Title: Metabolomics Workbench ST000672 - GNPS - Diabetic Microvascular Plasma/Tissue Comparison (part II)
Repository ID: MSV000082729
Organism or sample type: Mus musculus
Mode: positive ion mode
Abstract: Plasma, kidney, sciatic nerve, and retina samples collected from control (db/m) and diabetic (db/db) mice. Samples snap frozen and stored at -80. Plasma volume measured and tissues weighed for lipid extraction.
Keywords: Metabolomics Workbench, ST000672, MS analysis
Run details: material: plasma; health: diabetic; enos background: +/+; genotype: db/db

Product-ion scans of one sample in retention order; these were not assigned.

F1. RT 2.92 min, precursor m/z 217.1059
217.104 / 1000
98.977 / 782
157.010 / 331
54.987 / 90
54.994 / 30

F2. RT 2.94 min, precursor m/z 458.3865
321.209 / 1000
395.246 / 355
441.334 / 208
357.237 / 187
125.132 / 133
441.312 / 125
338.201 / 109
88.115 / 93
441.394 / 83
423.337 / 82
184.073 / 81
384.215 / 78
83.087 / 72
324.219 / 71

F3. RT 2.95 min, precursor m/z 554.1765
371.101 / 1000
355.070 / 636
554.177 / 379
281.051 / 296
223.063 / 266
266.998 / 259
207.031 / 157
537.427 / 92
537.152 / 56
519.137 / 52
537.131 / 49
429.093 / 38
341.010 / 34
445.126 / 29

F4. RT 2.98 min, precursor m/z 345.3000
327.290 / 1000
328.082 / 842
345.296 / 551
253.251 / 464
328.020 / 193
181.015 / 182
327.221 / 125
57.072 / 99
98.988 / 99
252.003 / 93
271.266 / 90
71.088 / 90
285.065 / 90
85.103 / 83

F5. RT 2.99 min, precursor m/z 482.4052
482.401 / 1000
283.176 / 334
341.301 / 270
97.076 / 219
323.229 / 159
348.230 / 143
357.067 / 141
100.116 / 124
465.376 / 113
88.115 / 93
283.040 / 78
341.318 / 64
310.306 / 61
102.132 / 42

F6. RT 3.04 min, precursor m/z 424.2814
323.225 / 1000
424.281 / 778
237.153 / 159
383.249 / 141
239.148 / 123
407.342 / 68
364.249 / 65
266.155 / 55
422.259 / 43
96.995 / 29
222.133 / 28
406.370 / 26

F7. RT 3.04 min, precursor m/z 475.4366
475.434 / 1000
363.162 / 432
419.241 / 215
88.112 / 160
307.111 / 149
251.048 / 122
440.304 / 110
415.156 / 107
89.116 / 96
458.300 / 84
109.103 / 55
415.309 / 53
355.256 / 49
338.203 / 48

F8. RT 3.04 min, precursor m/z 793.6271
408.307 / 1000
793.630 / 333
221.175 / 236
250.176 / 228
362.300 / 103
266.169 / 100
406.293 / 95
689.508 / 30
220.167 / 27
407.013 / 26

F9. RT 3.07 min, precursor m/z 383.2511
323.226 / 1000
383.250 / 211

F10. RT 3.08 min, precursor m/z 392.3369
149.023 / 1000
150.027 / 462
351.307 / 323
234.204 / 240
167.033 / 108
250.197 / 74
204.192 / 58
280.161 / 51
168.038 / 42
232.189 / 37
205.200 / 37
233.201 / 33
252.990 / 29
113.132 / 29

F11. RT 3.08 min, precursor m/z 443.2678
323.225 / 1000
309.208 / 278
383.248 / 270
443.270 / 235
408.391 / 22

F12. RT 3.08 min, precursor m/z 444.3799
444.379 / 1000
324.229 / 444
59.063 / 323
310.215 / 175
323.225 / 100
100.113 / 90
384.261 / 57
384.244 / 48
427.304 / 46
323.248 / 24
309.213 / 19
427.370 / 17
427.320 / 17
427.413 / 14
